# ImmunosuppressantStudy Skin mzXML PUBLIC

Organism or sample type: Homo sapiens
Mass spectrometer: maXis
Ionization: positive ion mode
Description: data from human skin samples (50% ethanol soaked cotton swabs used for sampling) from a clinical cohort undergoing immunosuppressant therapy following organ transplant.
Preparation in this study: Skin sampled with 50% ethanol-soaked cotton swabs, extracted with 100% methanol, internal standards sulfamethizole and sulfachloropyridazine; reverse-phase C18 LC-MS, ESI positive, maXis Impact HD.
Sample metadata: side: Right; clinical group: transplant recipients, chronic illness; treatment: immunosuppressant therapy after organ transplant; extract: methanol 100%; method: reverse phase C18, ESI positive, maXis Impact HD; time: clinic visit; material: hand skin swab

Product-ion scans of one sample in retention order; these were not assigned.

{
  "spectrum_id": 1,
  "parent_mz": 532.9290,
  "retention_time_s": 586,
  "data": [[85.0937, 43], [139.0804, 53], [141.1725, 51], [185.1582, 45], [213.0238, 47], [219.1380, 77], [227.2009, 54], [271.3158, 50], [291.1569, 46], [369.3872, 49], [387.2384, 58], [389.2489, 47], [407.1567, 49], [429.2853, 85], [447.2823, 100], [505.3371, 49], [511.3907, 64], [531.3283, 55]]
}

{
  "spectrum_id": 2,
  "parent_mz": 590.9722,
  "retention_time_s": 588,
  "data": [[85.1001, 39], [111.1177, 36], [113.1324, 39], [117.0903, 60], [193.1419, 35], [253.2923, 45], [291.1984, 37], [313.1949, 48], [331.2086, 56], [369.3729, 86], [371.2374, 43], [429.2834, 100], [447.2966, 56], [487.3269, 34], [505.3374, 60], [553.4417, 38], [563.3754, 87], [564.3770, 47]]
}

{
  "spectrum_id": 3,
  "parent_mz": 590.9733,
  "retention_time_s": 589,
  "data": [[97.1016, 40], [117.0908, 81], [253.2854, 45], [311.3319, 43], [369.3683, 53], [370.3839, 43], [371.2410, 100], [429.2813, 71], [431.2946, 62], [447.2929, 42], [487.3217, 63], [497.3837, 40], [505.3349, 81], [525.4195, 47], [553.4456, 43], [563.3783, 98], [564.3789, 45], [565.4803, 41]]
}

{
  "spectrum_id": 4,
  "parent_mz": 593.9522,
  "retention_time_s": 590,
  "data": [[169.1972, 1], [253.2877, 1], [274.1713, 2], [331.2066, 2], [370.3735, 1], [371.2415, 2], [429.2865, 2], [430.2829, 1], [431.3008, 2], [487.3231, 1], [505.3379, 3], [511.4046, 1], [563.3262, 1], [563.3766, 5], [564.3793, 1], [591.4588, 5], [593.9514, 100]]
}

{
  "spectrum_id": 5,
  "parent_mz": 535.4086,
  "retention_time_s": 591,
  "data": [[85.1031, 2], [119.0823, 2], [223.1253, 2], [253.9303, 2], [276.1299, 2], [282.2796, 4], [289.9016, 2], [299.0186, 2], [335.1933, 2], [370.3761, 3], [429.2791, 2], [470.3630, 2], [487.3338, 2], [490.3444, 2], [505.3381, 4], [507.3599, 2], [525.4111, 2], [535.4094, 100]]
}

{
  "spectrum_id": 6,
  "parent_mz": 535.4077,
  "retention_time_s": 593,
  "data": [[115.0787, 2], [175.1343, 2], [209.1212, 2], [212.0602, 2], [213.9814, 2], [223.0954, 2], [281.2928, 2], [282.2759, 4], [317.2110, 2], [371.2394, 2], [372.2561, 1], [389.2524, 2], [429.2785, 2], [483.3726, 2], [488.3371, 2], [505.3315, 4], [519.3163, 2], [535.4068, 100]]
}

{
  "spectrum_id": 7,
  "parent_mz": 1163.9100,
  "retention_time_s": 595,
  "data": [[97.1050, 2], [111.1154, 3], [117.0878, 4], [155.1794, 3], [175.1198, 2], [183.2078, 2], [198.2321, 3], [253.2859, 3], [254.2886, 2], [311.3304, 3], [312.3328, 3], [369.3755, 2], [370.3727, 2], [1159.9520, 3], [1160.9558, 4], [1161.9403, 3], [1162.3927, 2], [1163.9110, 100]]
}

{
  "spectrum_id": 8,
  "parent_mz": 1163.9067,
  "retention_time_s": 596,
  "data": [[117.0908, 2], [142.1655, 1], [155.1770, 1], [183.2057, 1], [197.2298, 1], [198.2372, 1], [211.2435, 1], [233.1752, 1], [253.2873, 2], [254.2935, 1], [311.3289, 2], [312.3313, 3], [369.3728, 3], [370.3773, 3], [1159.9537, 2], [1160.9614, 2], [1161.9493, 1], [1163.9061, 100]]
}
